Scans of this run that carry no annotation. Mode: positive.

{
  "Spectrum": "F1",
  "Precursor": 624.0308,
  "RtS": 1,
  "masses": [393.972,455.984,475.991,477.990,540.005,558.015,622.028,624.033],
  "heights": [0.025,0.024,0.021,0.035,0.110,0.040,1.000,0.024]
}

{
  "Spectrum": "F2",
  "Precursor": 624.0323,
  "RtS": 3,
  "masses": [393.970,475.992,477.987,540.005,558.016,622.028,624.032],
  "heights": [0.031,0.033,0.050,0.111,0.037,1.000,0.024]
}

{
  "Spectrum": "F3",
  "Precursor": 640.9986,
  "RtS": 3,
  "masses": [123.999,187.104,187.927,327.000,336.994,355.231,371.968,395.008,453.171,499.023,508.596,518.011,540.986,562.006,599.944,602.021,603.022,621.030],
  "heights": [0.146,0.164,0.195,0.148,0.174,0.184,0.192,0.171,0.146,0.148,0.153,0.177,0.200,0.281,0.156,1.000,0.234,0.161]
}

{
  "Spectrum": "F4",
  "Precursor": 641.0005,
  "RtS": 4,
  "masses": [224.003,342.913,371.988,393.994,419.896,468.862,475.304,509.701,537.992,540.003,541.008,542.013,562.027,582.015,602.020,602.106,606.299,621.992],
  "heights": [0.096,0.113,0.098,0.088,0.098,0.104,0.096,0.101,0.091,0.094,0.101,0.093,0.088,0.117,1.000,0.112,0.090,0.121]
}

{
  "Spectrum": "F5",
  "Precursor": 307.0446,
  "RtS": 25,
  "masses": [114.038,116.016,129.102,130.049,132.076,136.073,142.032,144.011,160.075,162.021,163.027,164.020,165.057,170.027,177.033,179.047,187.052,233.059],
  "heights": [0.100,0.432,0.147,0.314,0.120,0.217,0.739,0.282,0.389,1.000,0.123,0.099,0.096,0.287,0.125,0.282,0.413,0.271]
}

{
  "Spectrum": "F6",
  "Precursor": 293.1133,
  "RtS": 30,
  "masses": [54.946,103.055,110.074,118.087,119.044,120.080,121.084,123.049,130.050,130.084,131.048,136.075,147.039,156.073,166.086,176.953,210.119,222.042],
  "heights": [0.046,0.146,0.047,0.131,0.060,1.000,0.249,0.042,0.175,0.066,0.057,0.052,0.048,0.042,0.113,0.044,0.043,0.071]
}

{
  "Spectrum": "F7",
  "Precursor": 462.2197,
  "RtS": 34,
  "masses": [132.077,141.100,155.120,157.060,163.075,173.130,183.113,184.073,185.164,187.109,200.138,201.123,202.081,230.075,232.090,245.074,252.070,313.140],
  "heights": [0.442,0.265,0.301,0.269,0.237,0.478,0.359,0.602,0.454,0.365,0.693,0.386,0.560,1.000,0.235,0.297,0.498,0.311]
}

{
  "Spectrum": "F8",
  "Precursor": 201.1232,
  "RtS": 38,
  "masses": [45.989,92.022,96.077,98.022,119.041,124.058,132.101,136.061,136.085,136.949,138.035,144.107,153.065,167.015,172.954,175.115,181.984,184.072],
  "heights": [0.095,0.092,0.099,0.094,0.162,0.119,0.091,1.000,0.100,0.110,0.092,0.103,0.097,0.091,0.092,0.091,0.110,0.094]
}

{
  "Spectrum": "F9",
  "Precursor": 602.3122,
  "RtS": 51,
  "masses": [158.093,171.149,186.086,199.142,201.086,202.091,214.116,219.099,258.111,285.157,285.193,290.134,313.185,315.131,348.067,404.182,513.264,602.313],
  "heights": [0.323,0.441,0.339,0.310,1.000,0.258,0.289,0.468,0.753,0.330,0.258,0.258,0.312,0.503,0.364,0.308,0.310,0.358]
}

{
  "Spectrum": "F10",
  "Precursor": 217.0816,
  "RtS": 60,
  "masses": [92.904,97.990,107.048,108.052,108.959,113.985,126.081,150.029,154.029,156.987,158.928,160.989,169.029,179.017,187.040,207.058,213.020,214.028],
  "heights": [0.177,0.260,1.000,0.285,0.177,0.409,0.167,0.165,0.195,0.159,0.157,0.162,0.206,0.275,0.162,0.159,0.383,0.247]
}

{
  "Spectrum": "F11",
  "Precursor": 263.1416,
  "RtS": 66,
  "masses": [91.053,117.059,118.060,130.064,131.064,132.079,133.032,133.082,142.063,143.077,144.079,145.081,150.056,159.091,160.093,170.059,172.114,203.081],
  "heights": [0.120,0.165,0.140,0.223,0.164,0.692,0.149,0.180,0.383,0.115,0.666,0.125,0.270,1.000,0.201,0.753,0.131,0.197]
}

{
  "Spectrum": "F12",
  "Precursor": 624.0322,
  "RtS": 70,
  "masses": [393.971,455.986,475.992,477.988,540.006,558.014,622.028,624.028],
  "heights": [0.027,0.023,0.033,0.049,0.127,0.037,1.000,0.027]
}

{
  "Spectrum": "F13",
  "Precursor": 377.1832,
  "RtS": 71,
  "masses": [104.051,110.071,129.101,130.068,143.117,144.121,171.113,175.089,176.087,177.087,181.059,183.070,199.068,203.085,204.091,205.116,217.082,260.108],
  "heights": [0.147,0.152,0.119,0.201,1.000,0.170,0.429,0.530,0.119,0.091,0.080,0.088,0.082,0.253,0.082,0.127,0.110,0.112]
}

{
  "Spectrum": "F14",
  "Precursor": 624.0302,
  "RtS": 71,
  "masses": [393.970,475.992,477.988,540.005,558.013,622.028,624.030],
  "heights": [0.033,0.027,0.038,0.124,0.044,1.000,0.024]
}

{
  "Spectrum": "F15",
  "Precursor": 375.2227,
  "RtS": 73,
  "masses": [104.052,110.075,127.085,129.059,130.068,143.117,144.119,154.049,158.063,171.112,173.092,175.090,176.094,187.108,203.086,204.087,205.117,279.128],
  "heights": [0.103,0.075,0.074,0.071,0.079,1.000,0.177,0.069,0.101,0.230,0.079,0.285,0.077,0.069,0.293,0.066,0.281,0.080]
}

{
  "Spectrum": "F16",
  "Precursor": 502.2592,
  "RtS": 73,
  "masses": [130.051,142.063,157.098,175.110,184.072,185.163,186.121,195.038,201.098,212.065,214.113,223.116,224.101,229.093,266.109,283.135,311.134,328.159],
  "heights": [0.178,0.196,0.162,0.172,0.693,0.160,0.239,0.222,0.473,0.397,0.219,0.227,0.189,1.000,0.193,0.219,0.319,0.504]
}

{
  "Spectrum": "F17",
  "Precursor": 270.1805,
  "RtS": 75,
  "masses": [92.060,103.957,110.068,116.070,119.049,120.081,121.083,125.021,141.065,149.061,152.994,166.085,172.080,178.070,203.002,206.064,211.057,266.079],
  "heights": [0.055,0.051,0.183,0.049,0.052,1.000,0.051,0.053,0.052,0.073,0.081,0.222,0.077,0.082,0.050,0.142,0.051,0.051]
}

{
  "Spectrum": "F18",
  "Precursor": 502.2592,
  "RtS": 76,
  "masses": [133.062,142.056,167.043,169.095,184.072,185.094,186.120,195.040,201.095,212.066,224.108,229.092,230.096,283.141,311.140,323.131,328.159,329.169],
  "heights": [0.103,0.098,0.109,0.098,0.526,0.127,0.118,0.205,0.174,0.490,0.147,1.000,0.121,0.156,0.198,0.127,0.352,0.098]
}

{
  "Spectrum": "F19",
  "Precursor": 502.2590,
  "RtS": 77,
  "masses": [120.075,142.061,157.098,167.046,175.107,184.070,186.126,195.040,212.066,213.070,229.092,230.094,266.109,269.128,274.169,283.146,328.159,368.154],
  "heights": [0.118,0.181,0.126,0.195,0.198,0.539,0.162,0.200,0.583,0.128,1.000,0.119,0.160,0.190,0.136,0.134,0.288,0.137]
}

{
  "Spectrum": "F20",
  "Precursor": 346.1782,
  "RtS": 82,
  "masses": [112.085,129.098,130.063,132.081,136.061,137.082,152.042,155.084,159.090,169.133,171.078,183.109,195.076,199.087,228.135,229.118,279.034,284.136],
  "heights": [0.109,0.130,0.109,0.117,0.177,0.121,0.109,0.126,0.144,1.000,0.111,0.230,0.110,0.114,0.173,0.144,0.116,0.210]
}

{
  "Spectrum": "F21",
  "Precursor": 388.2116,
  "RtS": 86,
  "masses": [115.084,127.085,129.101,130.051,136.062,141.102,149.021,157.138,159.091,167.080,169.096,186.124,187.082,197.090,197.127,204.131,214.119,284.164],
  "heights": [0.154,0.188,0.197,0.145,0.158,0.284,0.177,0.162,0.196,0.143,0.560,1.000,0.144,0.240,0.174,0.207,0.141,0.238]
}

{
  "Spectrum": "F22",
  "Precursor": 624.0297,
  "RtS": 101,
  "masses": [393.970,455.989,475.991,477.988,540.005,558.015,622.028,624.031],
  "heights": [0.027,0.026,0.021,0.037,0.105,0.034,1.000,0.022]
}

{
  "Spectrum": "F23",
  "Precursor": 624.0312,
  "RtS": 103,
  "masses": [393.971,413.977,455.986,475.993,477.988,540.005,558.015,622.028,624.033],
  "heights": [0.032,0.022,0.024,0.027,0.052,0.125,0.047,1.000,0.023]
}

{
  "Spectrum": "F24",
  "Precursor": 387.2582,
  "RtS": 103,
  "masses": [105.066,129.102,136.058,143.115,156.046,169.096,171.077,171.147,181.130,186.123,189.121,199.144,204.133,217.119,218.117,225.123,263.140,317.192],
  "heights": [0.297,0.196,0.208,0.213,0.196,0.526,0.236,0.596,0.303,0.309,0.531,0.526,0.204,1.000,0.322,0.455,0.419,0.230]
}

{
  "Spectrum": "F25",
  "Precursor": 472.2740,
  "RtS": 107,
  "masses": [137.073,153.100,157.133,183.100,183.136,185.126,187.108,188.121,199.108,201.083,215.139,227.061,243.121,247.132,270.146,281.135,286.180,454.255],
  "heights": [0.141,0.158,0.254,0.136,0.152,0.152,1.000,0.199,0.207,0.181,0.275,0.190,0.149,0.145,0.185,0.156,0.152,0.234]
}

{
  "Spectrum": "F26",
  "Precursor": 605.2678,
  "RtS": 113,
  "masses": [136.068,186.119,195.035,218.057,219.062,219.133,304.101,311.139,332.097,333.112,334.101,358.191,369.148,403.161,426.155,431.170,482.836,484.197],
  "heights": [0.350,0.182,0.295,1.000,0.187,0.179,0.274,0.242,0.776,0.271,0.255,0.279,0.229,0.353,0.200,0.287,0.197,0.187]
}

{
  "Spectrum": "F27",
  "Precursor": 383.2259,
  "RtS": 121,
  "masses": [110.071,116.069,120.076,136.058,136.076,141.102,142.103,150.056,169.096,207.092,215.099,225.098,236.066,253.091,268.165,295.194,331.218,333.241],
  "heights": [0.413,0.245,0.316,0.147,0.156,0.914,0.143,0.214,1.000,0.153,0.133,0.170,0.155,0.306,0.136,0.166,0.157,0.135]
}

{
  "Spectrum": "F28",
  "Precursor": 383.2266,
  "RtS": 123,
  "masses": [110.069,116.069,136.075,141.103,143.116,156.075,169.097,170.103,215.136,225.098,235.083,252.114,253.091,268.166,313.204,331.218,360.248,366.181],
  "heights": [0.182,0.319,0.336,0.816,0.141,0.172,1.000,0.255,0.205,0.170,0.157,0.151,0.133,0.178,0.148,0.149,0.131,0.151]
}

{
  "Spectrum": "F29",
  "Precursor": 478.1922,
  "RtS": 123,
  "masses": [120.084,129.100,130.067,132.080,144.082,156.078,159.091,160.090,170.061,173.090,175.115,187.088,217.093,303.094,304.098,320.121,321.121,344.030],
  "heights": [0.113,0.115,0.160,0.159,0.164,0.125,1.000,0.118,0.170,0.144,0.123,0.148,0.101,0.436,0.226,0.474,0.147,0.119]
}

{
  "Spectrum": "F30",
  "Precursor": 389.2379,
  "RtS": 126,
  "masses": [120.086,129.100,131.079,141.064,149.021,155.119,157.131,159.088,169.095,170.061,171.113,173.128,187.122,201.122,219.130,229.153,240.133,258.143],
  "heights": [0.203,0.371,0.554,0.250,0.602,0.249,0.249,0.473,0.227,0.325,0.353,0.384,0.247,0.398,0.325,0.207,0.258,1.000]
}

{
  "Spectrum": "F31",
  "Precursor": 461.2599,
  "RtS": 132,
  "masses": [130.085,148.058,155.116,169.097,169.135,173.128,187.143,196.140,197.126,201.125,214.154,215.137,247.129,251.086,277.112,320.138,325.042,401.210],
  "heights": [0.344,0.820,0.197,0.197,0.251,0.656,0.274,0.203,1.000,0.713,0.549,0.374,0.536,0.197,0.205,0.185,0.200,0.192]
}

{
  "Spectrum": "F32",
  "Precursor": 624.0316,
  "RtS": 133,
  "masses": [393.969,455.986,475.993,477.988,540.005,558.015,622.028,624.033],
  "heights": [0.029,0.024,0.033,0.065,0.127,0.042,1.000,0.029]
}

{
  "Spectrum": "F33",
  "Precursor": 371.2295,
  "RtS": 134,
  "masses": [110.068,120.079,120.978,138.995,156.071,167.095,191.097,199.183,225.096,229.038,246.131,247.932,252.871,271.098,293.947,311.951,331.966,355.947],
  "heights": [1.000,0.413,0.796,0.403,0.522,0.373,0.358,0.393,0.358,0.368,0.373,0.512,0.368,0.577,0.393,0.418,0.567,0.637]
}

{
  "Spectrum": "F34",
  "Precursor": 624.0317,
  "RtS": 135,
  "masses": [393.970,413.978,455.985,475.990,477.986,540.006,558.016,622.028,624.031],
  "heights": [0.029,0.023,0.021,0.033,0.046,0.115,0.043,1.000,0.031]
}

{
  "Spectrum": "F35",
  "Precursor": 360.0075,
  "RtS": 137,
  "masses": [110.070,116.075,129.097,132.101,138.091,143.117,182.127,183.112,184.116,188.066,200.135,210.123,221.100,228.134,229.065,262.159,279.130,341.219],
  "heights": [0.290,0.158,0.131,0.143,0.142,0.140,0.683,1.000,0.219,0.172,0.213,0.175,0.157,0.142,0.157,0.166,0.136,0.229]
}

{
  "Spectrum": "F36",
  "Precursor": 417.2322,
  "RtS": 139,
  "masses": [116.073,136.073,137.068,157.095,169.132,178.026,183.128,187.107,190.025,201.122,203.138,215.101,215.145,216.113,229.115,284.108,286.010,397.456],
  "heights": [0.217,0.247,0.119,0.122,0.162,0.129,0.138,0.350,0.136,1.000,0.435,0.383,0.171,0.126,0.198,0.128,0.131,0.133]
}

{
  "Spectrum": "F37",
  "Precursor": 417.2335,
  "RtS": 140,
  "masses": [110.069,129.101,136.074,144.119,148.059,156.099,166.092,171.112,187.106,201.123,202.129,203.138,213.159,215.102,229.121,245.093,282.181,355.074],
  "heights": [0.202,0.172,0.172,0.185,0.198,0.345,0.224,0.194,0.326,1.000,0.179,0.275,0.257,0.268,0.179,0.187,0.174,0.185]
}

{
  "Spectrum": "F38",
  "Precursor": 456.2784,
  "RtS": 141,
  "masses": [129.068,169.133,173.061,180.113,181.096,189.025,195.082,201.130,209.087,215.139,216.142,217.142,225.122,239.082,242.146,254.123,301.063,453.222],
  "heights": [0.094,0.162,0.118,0.121,0.102,0.104,0.099,0.175,0.121,1.000,0.137,0.104,0.209,0.092,0.102,0.096,0.101,0.088]
}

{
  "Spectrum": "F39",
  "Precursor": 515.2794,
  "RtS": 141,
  "masses": [129.066,141.101,142.108,143.115,159.077,169.096,177.085,187.108,216.092,226.116,229.154,258.112,285.118,327.170,345.177,346.186,368.231,497.277],
  "heights": [0.232,0.399,0.208,0.311,0.196,0.655,0.329,0.312,0.206,0.222,0.238,0.284,0.222,0.276,1.000,0.466,0.220,0.208]
}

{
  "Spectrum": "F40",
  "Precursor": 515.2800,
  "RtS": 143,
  "masses": [141.101,142.107,143.118,159.072,169.096,170.098,171.112,177.090,198.120,226.119,230.115,248.125,255.144,258.105,268.167,327.167,345.176,346.180],
  "heights": [0.648,0.133,0.258,0.100,0.942,0.128,0.146,0.112,0.099,0.382,0.267,0.165,0.129,0.194,0.118,0.098,1.000,0.150]
}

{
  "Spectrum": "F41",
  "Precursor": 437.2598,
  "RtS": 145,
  "masses": [112.086,120.080,129.102,130.086,131.087,147.113,169.132,175.108,211.152,240.136,253.167,254.154,258.148,340.202,357.213,372.248,382.216,399.231],
  "heights": [0.400,0.289,0.841,0.647,0.265,0.415,0.393,0.375,0.346,0.296,1.000,0.344,0.367,0.280,0.382,0.263,0.272,0.927]
}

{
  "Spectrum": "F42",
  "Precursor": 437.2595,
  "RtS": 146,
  "masses": [112.087,115.086,129.102,130.087,157.099,173.127,211.153,225.123,240.136,253.164,254.167,257.162,258.146,270.190,300.174,341.264,371.238,399.233],
  "heights": [0.256,0.262,0.307,0.180,0.173,0.383,0.196,0.227,0.237,0.316,0.177,0.189,0.277,0.185,0.190,0.173,0.232,1.000]
}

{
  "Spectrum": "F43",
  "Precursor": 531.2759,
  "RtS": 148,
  "masses": [110.072,129.101,147.075,157.096,171.111,198.123,201.122,202.126,216.134,228.133,229.117,230.117,258.144,286.137,287.138,357.216,385.200,386.210],
  "heights": [0.086,0.321,0.166,0.215,0.090,0.072,1.000,0.109,0.098,0.175,0.863,0.117,0.121,0.864,0.175,0.160,0.182,0.118]
}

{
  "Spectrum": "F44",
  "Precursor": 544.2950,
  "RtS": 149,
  "masses": [147.077,171.114,183.109,183.149,184.146,185.163,187.105,211.143,212.148,213.161,217.114,227.073,235.094,236.101,244.129,310.209,334.154,544.289],
  "heights": [0.214,0.200,0.160,1.000,0.195,0.187,0.220,0.692,0.201,0.203,0.154,0.162,0.390,0.206,0.295,0.225,0.206,0.230]
}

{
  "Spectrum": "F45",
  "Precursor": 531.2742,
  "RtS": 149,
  "masses": [110.069,129.102,147.075,156.100,157.098,171.114,201.122,202.124,229.117,230.119,258.144,280.166,286.138,287.143,303.168,357.169,357.210,385.211],
  "heights": [0.042,0.122,0.203,0.056,0.162,0.054,1.000,0.074,0.561,0.057,0.043,0.044,0.669,0.092,0.047,0.042,0.099,0.073]
}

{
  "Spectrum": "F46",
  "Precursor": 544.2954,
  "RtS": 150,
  "masses": [133.062,148.059,183.113,183.149,184.151,185.130,211.144,229.119,231.098,235.092,244.131,245.116,259.093,310.214,316.174,317.196,334.160,544.293],
  "heights": [0.135,0.154,0.140,1.000,0.343,0.190,0.786,0.159,0.133,0.248,0.271,0.152,0.208,0.367,0.171,0.145,0.157,0.448]
}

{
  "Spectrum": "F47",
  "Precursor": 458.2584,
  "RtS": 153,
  "masses": [120.076,129.102,136.075,143.116,148.041,159.076,171.033,177.082,187.107,188.110,189.031,211.160,213.154,215.140,216.137,232.134,272.160,323.079],
  "heights": [0.073,0.070,0.102,0.075,0.065,0.147,0.065,0.080,1.000,0.103,0.122,0.075,0.065,0.146,0.088,0.074,0.072,0.082]
}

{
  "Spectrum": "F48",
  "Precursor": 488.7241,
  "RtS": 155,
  "masses": [101.070,120.080,129.101,141.066,155.076,177.102,183.148,197.127,201.090,226.120,230.161,235.117,244.092,255.143,256.154,276.134,343.208,459.237],
  "heights": [0.212,1.000,0.207,0.212,0.207,0.256,0.218,0.218,0.231,0.220,0.203,0.218,0.210,0.270,0.207,0.283,0.233,0.201]
}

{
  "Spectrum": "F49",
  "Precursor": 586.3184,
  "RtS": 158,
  "masses": [183.145,187.106,195.079,202.117,212.102,213.089,226.084,230.115,269.123,287.133,354.215,372.223,382.207,383.204,400.218,558.019,568.306,586.312],
  "heights": [0.220,1.000,0.312,0.220,0.271,0.328,0.246,0.787,0.479,0.530,0.442,0.420,0.364,0.216,0.442,0.274,0.218,0.233]
}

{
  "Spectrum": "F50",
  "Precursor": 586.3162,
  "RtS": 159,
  "masses": [143.112,171.111,187.107,188.108,195.073,230.113,231.111,243.109,245.136,269.122,287.132,288.138,300.154,354.212,372.226,382.203,400.217,558.018],
  "heights": [0.235,0.297,0.807,0.358,0.376,0.688,0.253,0.275,0.292,0.378,1.000,0.250,0.294,0.303,0.341,0.336,0.523,0.382]
}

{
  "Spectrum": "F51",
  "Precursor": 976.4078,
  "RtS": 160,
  "masses": [227.101,306.131,328.149,346.126,347.115,417.196,443.176,444.176,445.192,514.218,532.224,533.222,534.221,535.232,542.240,772.316,888.362,976.402],
  "heights": [0.232,0.161,0.094,0.347,0.089,0.219,0.249,0.094,0.160,0.100,1.000,0.317,0.101,0.076,0.092,0.079,0.076,0.269]
}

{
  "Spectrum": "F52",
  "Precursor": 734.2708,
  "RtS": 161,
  "masses": [159.092,184.067,212.066,229.094,259.109,276.136,327.090,344.120,425.096,442.118,459.144,584.184,617.227,622.031,628.185,645.222,646.219,734.281],
  "heights": [0.616,0.282,0.409,0.521,0.316,0.288,0.439,0.302,0.296,0.485,1.000,0.294,0.533,0.320,0.300,0.606,0.296,0.384]
}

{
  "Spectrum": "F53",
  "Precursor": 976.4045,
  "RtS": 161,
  "masses": [217.079,227.100,231.101,288.124,346.126,416.140,417.197,443.173,445.192,446.193,524.266,532.222,533.229,622.038,703.245,877.152,887.360,976.396],
  "heights": [0.211,0.285,0.223,0.182,0.546,0.188,0.243,0.366,0.413,0.160,0.156,1.000,0.373,0.186,0.148,0.156,0.154,0.451]
}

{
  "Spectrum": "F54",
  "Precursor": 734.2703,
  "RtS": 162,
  "masses": [159.092,184.073,212.068,229.094,309.091,310.065,328.090,344.118,345.103,383.085,425.097,429.231,442.121,459.149,460.150,617.236,645.218,717.239],
  "heights": [0.490,0.178,0.509,0.284,0.210,0.262,0.235,0.263,0.332,0.226,0.194,0.254,0.444,1.000,0.210,0.254,0.268,0.178]
}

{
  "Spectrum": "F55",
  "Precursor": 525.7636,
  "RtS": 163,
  "masses": [110.071,155.079,156.076,166.063,171.078,171.148,172.071,187.070,199.144,215.137,219.081,235.117,253.129,254.135,284.090,316.110,318.130,330.130],
  "heights": [0.170,0.148,0.677,0.155,0.179,0.730,0.235,0.332,0.241,0.203,0.149,0.721,1.000,0.336,0.175,0.156,0.150,0.160]
}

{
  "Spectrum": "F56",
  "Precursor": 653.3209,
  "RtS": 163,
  "masses": [120.080,129.105,175.117,221.127,249.117,259.105,259.138,276.163,277.116,332.162,333.151,360.169,378.165,413.190,417.182,631.749,635.298,653.321],
  "heights": [0.219,0.092,0.142,0.068,0.075,0.142,0.147,0.097,0.148,0.063,0.060,0.097,0.069,0.062,0.062,0.067,0.076,1.000]
}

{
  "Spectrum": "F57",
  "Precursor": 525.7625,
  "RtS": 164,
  "masses": [129.099,156.077,171.149,172.071,173.089,187.071,199.147,201.080,215.137,216.105,219.079,235.118,253.129,254.128,273.112,301.118,430.151,466.154],
  "heights": [0.246,0.784,0.596,0.121,0.182,0.254,0.161,0.114,0.243,0.117,0.187,0.330,1.000,0.184,0.117,0.145,0.151,0.135]
}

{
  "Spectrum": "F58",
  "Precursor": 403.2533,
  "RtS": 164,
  "masses": [101.069,102.054,110.069,115.965,129.104,136.073,145.097,146.098,157.133,173.058,173.091,173.127,174.095,183.115,185.128,188.070,209.091,231.170],
  "heights": [0.086,0.115,0.070,0.072,0.091,0.116,1.000,0.107,0.210,0.072,0.692,0.068,0.111,0.075,0.108,0.102,0.067,0.179]
}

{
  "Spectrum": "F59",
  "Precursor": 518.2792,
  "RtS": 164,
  "masses": [157.131,185.127,187.071,198.088,201.122,202.128,215.134,219.132,225.198,226.114,229.120,246.116,254.150,272.163,300.154,301.157,316.141,413.240],
  "heights": [0.187,0.293,0.109,0.099,0.781,0.097,0.102,0.204,0.096,0.101,0.226,0.113,0.127,0.099,1.000,0.316,0.148,0.159]
}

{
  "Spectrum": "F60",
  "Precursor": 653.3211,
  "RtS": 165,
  "masses": [120.077,158.088,175.120,201.087,216.141,228.134,247.107,259.105,288.127,304.127,327.169,360.146,452.219,542.750,609.281,614.194,651.286,653.322],
  "heights": [0.185,0.194,0.194,0.157,0.138,0.130,0.112,0.163,0.107,0.127,0.149,0.128,0.098,0.098,0.099,0.098,0.104,1.000]
}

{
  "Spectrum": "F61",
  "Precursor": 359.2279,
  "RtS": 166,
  "masses": [110.071,118.084,129.100,131.117,136.076,138.091,182.127,183.112,186.124,187.111,197.124,201.122,208.095,225.123,228.133,229.119,242.146,246.140],
  "heights": [0.132,0.347,0.290,0.210,0.132,0.268,0.390,0.947,0.137,0.141,0.133,0.206,0.160,0.237,1.000,0.784,0.304,0.284]
}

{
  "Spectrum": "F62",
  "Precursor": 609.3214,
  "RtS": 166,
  "masses": [136.075,137.079,181.097,183.149,185.163,211.143,213.158,230.077,278.115,283.129,292.129,303.205,316.184,345.104,349.185,379.159,397.168,609.322],
  "heights": [1.000,0.155,0.130,0.205,0.328,0.257,0.281,0.127,0.208,0.203,0.175,0.109,0.256,0.254,0.124,0.163,0.111,0.227]
}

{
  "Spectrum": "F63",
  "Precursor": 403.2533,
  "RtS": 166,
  "masses": [102.072,110.069,115.961,120.079,129.101,130.051,145.097,157.131,159.974,173.091,184.071,185.126,185.164,188.067,231.173,239.006,251.106,360.113],
  "heights": [0.266,0.321,0.311,0.439,0.600,0.227,1.000,0.289,0.225,0.640,0.242,0.304,0.259,0.238,0.313,0.225,0.341,0.257]
}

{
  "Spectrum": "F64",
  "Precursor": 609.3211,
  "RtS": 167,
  "masses": [136.076,137.078,181.095,183.148,185.163,186.164,201.126,211.143,213.159,230.080,265.119,278.110,292.126,316.186,345.103,349.185,379.160,609.318],
  "heights": [0.979,0.155,0.273,0.599,0.427,0.170,0.151,0.520,0.264,0.201,0.170,0.191,0.252,1.000,0.319,0.187,0.239,0.254]
}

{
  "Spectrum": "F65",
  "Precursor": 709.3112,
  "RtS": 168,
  "masses": [136.075,181.095,183.112,202.080,228.133,229.120,230.077,246.142,273.117,283.098,292.131,301.114,302.119,332.120,392.177,409.207,464.178,709.316],
  "heights": [0.206,0.126,0.162,0.141,0.173,0.230,0.896,0.261,0.137,0.114,0.209,1.000,0.153,0.132,0.134,0.184,0.224,0.135]
}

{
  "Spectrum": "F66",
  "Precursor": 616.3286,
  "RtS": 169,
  "masses": [141.102,159.076,169.097,170.100,183.148,226.118,230.113,248.124,254.150,272.160,283.175,327.168,345.176,346.179,440.250,458.259,497.267,616.329],
  "heights": [0.253,0.137,0.424,0.060,0.054,0.240,0.192,0.065,0.097,0.083,0.057,0.226,1.000,0.236,0.092,0.076,0.105,0.158]
}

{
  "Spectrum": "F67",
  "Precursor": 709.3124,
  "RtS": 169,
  "masses": [136.076,184.070,202.087,228.132,229.118,230.075,231.084,244.090,246.142,273.117,283.102,292.131,293.140,301.115,302.117,464.177,592.236,709.307],
  "heights": [0.503,0.139,0.107,0.252,0.179,1.000,0.125,0.111,0.276,0.310,0.216,0.323,0.103,0.884,0.161,0.192,0.117,0.123]
}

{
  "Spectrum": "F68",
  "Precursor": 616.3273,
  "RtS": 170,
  "masses": [115.087,141.102,159.075,169.097,226.118,230.115,244.132,248.123,258.103,272.158,309.161,327.164,345.176,346.177,440.250,497.264,498.278,616.325],
  "heights": [0.066,0.219,0.096,0.369,0.274,0.125,0.068,0.053,0.090,0.107,0.053,0.115,1.000,0.221,0.057,0.054,0.065,0.133]
}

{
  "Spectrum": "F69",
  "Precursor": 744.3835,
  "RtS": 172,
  "masses": [159.075,169.097,217.119,226.118,230.113,269.124,287.136,327.164,345.174,346.178,354.211,355.196,372.218,382.203,383.192,400.216,726.390,744.384],
  "heights": [0.117,0.259,0.217,0.219,0.267,0.118,0.223,0.220,1.000,0.229,0.180,0.115,0.172,0.166,0.152,0.417,0.195,0.429]
}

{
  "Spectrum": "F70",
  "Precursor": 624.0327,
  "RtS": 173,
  "masses": [393.971,455.986,475.994,477.987,540.005,558.015,622.029],
  "heights": [0.031,0.022,0.024,0.049,0.118,0.035,1.000]
}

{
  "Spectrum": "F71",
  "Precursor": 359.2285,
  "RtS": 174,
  "masses": [117.102,120.083,126.053,129.066,129.101,131.118,132.100,136.074,159.094,183.110,189.087,194.084,197.126,228.134,229.118,242.149,243.135,244.171],
  "heights": [0.239,0.233,0.273,0.273,0.398,0.286,0.434,0.283,0.296,0.418,0.308,0.358,0.333,0.554,0.606,0.791,1.000,0.256]
}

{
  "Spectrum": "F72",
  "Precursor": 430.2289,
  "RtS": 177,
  "masses": [110.070,115.050,129.100,136.060,136.077,141.102,156.101,173.126,183.110,187.075,187.108,201.087,201.123,202.127,204.134,244.093,245.095,315.130],
  "heights": [0.166,0.171,0.275,0.087,0.090,0.202,0.127,0.079,0.101,0.084,0.125,0.140,1.000,0.107,0.250,0.393,0.081,0.207]
}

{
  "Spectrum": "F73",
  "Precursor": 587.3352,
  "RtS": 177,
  "masses": [157.133,169.133,170.136,185.094,185.128,197.127,219.133,267.152,272.161,284.120,284.161,298.174,316.185,317.188,339.199,403.217,468.275,587.333],
  "heights": [0.193,1.000,0.132,0.316,0.275,0.989,0.181,0.140,0.143,0.141,0.256,0.207,0.794,0.142,0.141,0.239,0.150,0.167]
}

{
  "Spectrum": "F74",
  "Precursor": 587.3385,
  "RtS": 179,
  "masses": [136.077,157.098,169.133,185.092,185.127,197.129,219.135,244.164,254.144,266.151,272.162,284.158,298.176,316.186,369.218,403.220,468.278,587.333],
  "heights": [0.253,0.237,0.862,0.419,0.430,0.875,0.151,0.152,0.167,0.235,0.224,0.249,0.254,1.000,0.162,0.600,0.288,0.238]
}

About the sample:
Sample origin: Mus musculus
Acquired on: maXis
Preparation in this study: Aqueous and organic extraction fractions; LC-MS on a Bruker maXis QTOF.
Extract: aqueous
Project: Mouse dataset
